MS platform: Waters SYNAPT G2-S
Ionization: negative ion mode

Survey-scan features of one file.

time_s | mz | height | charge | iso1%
838 | 182.922 | 1.8e2 | - | -
838 | 505.794 | 1.7e2 | - | -
838 | 187.881 | 1.6e2 | - | -
838 | 411.790 | 1.0e2 | - | -
839 | 342.824 | 2.1e2 | - | -
840 | 166.925 | 1.2e2 | - | -
840 | 443.865 | 1.1e2 | - | -
841 | 325.184 | 2.7e2 | - | -
841 | 297.900 | 2.3e2 | - | -
841 | 339.197 | 2.0e2 | - | -
842 | 197.901 | 1.6e2 | - | -
842 | 276.895 | 1.6e2 | - | -
842 | 160.892 | 1.5e2 | - | -
842 | 178.051 | 1.4e2 | - | -
842 | 271.880 | 1.1e2 | - | -
843 | 353.854 | 2.8e2 | - | -
843 | 256.956 | 2.4e2 | - | -
843 | 307.888 | 2.2e2 | - | -
843 | 428.795 | 2.1e2 | - | -
843 | 118.967 | 2.0e2 | - | -
843 | 184.951 | 1.9e2 | - | -
844 | 241.883 | 1.8e2 | - | -
845 | 221.842 | 2.4e2 | - | -
845 | 290.883 | 2.0e2 | - | -
845 | 209.927 | 1.7e2 | - | -
845 | 297.242 | 1.6e2 | - | -
845 | 158.978 | 1.4e2 | - | -
847 | 335.892 | 2.5e2 | - | -
848 | 378.916 | 3.0e2 | - | -
848 | 180.913 | 2.4e2 | - | -
848 | 460.839 | 1.3e2 | - | -
849 | 120.937 | 1.7e2 | - | -
849 | 136.984 | 1.2e2 | - | -
849 | 213.904 | 1.1e2 | - | -
850 | 241.899 | 3.1e2 | - | -
850 | 231.871 | 1.7e2 | - | -
851 | 285.908 | 2.4e2 | - | -
851 | 172.992 | 2.1e2 | - | -
851 | 245.896 | 1.9e2 | - | -
852 | 489.826 | 2.4e2 | - | -
852 | 372.898 | 1.7e2 | - | -
852 | 410.808 | 1.2e2 | - | -
853 | 375.876 | 3.0e2 | - | -
853 | 317.880 | 3.0e2 | - | -
854 | 407.847 | 2.5e2 | - | -
854 | 217.862 | 2.1e2 | - | -
854 | 156.895 | 1.7e2 | - | -
855 | 492.802 | 2.5e2 | - | -
856 | 205.935 | 2.4e2 | - | -
856 | 134.988 | 1.5e2 | - | -
856 | 631.181 | 1.3e2 | - | -
858 | 261.851 | 2.5e2 | - | -
858 | 164.895 | 1.2e2 | - | -
859 | 397.858 | 1.9e2 | - | -
859 | 498.778 | 1.5e2 | - | -
859 | 475.835 | 1.4e2 | - | -
859 | 505.799 | 1.4e2 | - | -
859 | 495.842 | 1.2e2 | - | -
860 | 258.916 | 1.7e2 | - | -
860 | 166.924 | 1.3e2 | - | -
861 | 316.870 | 1.4e2 | - | -
862 | 459.826 | 2.4e2 | - | -
862 | 474.188 | 2.0e2 | - | -
862 | 385.868 | 1.1e2 | - | -
863 | 146.932 | 2.9e2 | - | -
864 | 407.813 | 1.6e2 | - | -
864 | 127.870 | 1.3e2 | - | -
865 | 437.848 | 1.8e2 | - | -
865 | 197.903 | 1.8e2 | - | -
865 | 205.934 | 1.4e2 | - | -
865 | 162.840 | 1.3e2 | - | -
865 | 433.871 | 7.7e1 | - | -
866 | 256.954 | 1.4e2 | - | -
866 | 184.875 | 1.2e2 | - | -
867 | 118.965 | 1.2e2 | - | -
870 | 180.913 | 2.9e2 | - | -
870 | 394.887 | 2.3e2 | - | -
870 | 378.918 | 2.2e2 | - | -
870 | 388.800 | 9.9e1 | - | -
871 | 446.156 | 2.0e2 | - | -
871 | 264.868 | 1.1e2 | - | -
872 | 217.861 | 1.6e2 | - | -
872 | 269.213 | 1.5e2 | - | -
873 | 440.886 | 2.3e2 | - | -
873 | 335.886 | 1.1e2 | - | -
874 | 371.899 | 2.0e2 | - | -
874 | 200.881 | 1.8e2 | - | -
875 | 210.948 | 1.4e2 | - | -
876 | 317.880 | 2.7e2 | - | -
876 | 489.823 | 2.3e2 | - | -
876 | 385.189 | 2.0e2 | - | -
876 | 279.857 | 1.8e2 | - | -
876 | 148.900 | 1.2e2 | - | -
876 | 187.889 | 1.1e2 | - | -
877 | 469.821 | 1.7e2 | - | -
877 | 316.946 | 1.3e2 | - | -
877 | 443.829 | 1.2e2 | - | -
878 | 325.184 | 2.7e2 | - | -
878 | 278.853 | 2.4e2 | - | -
878 | 120.938 | 1.2e2 | - | -
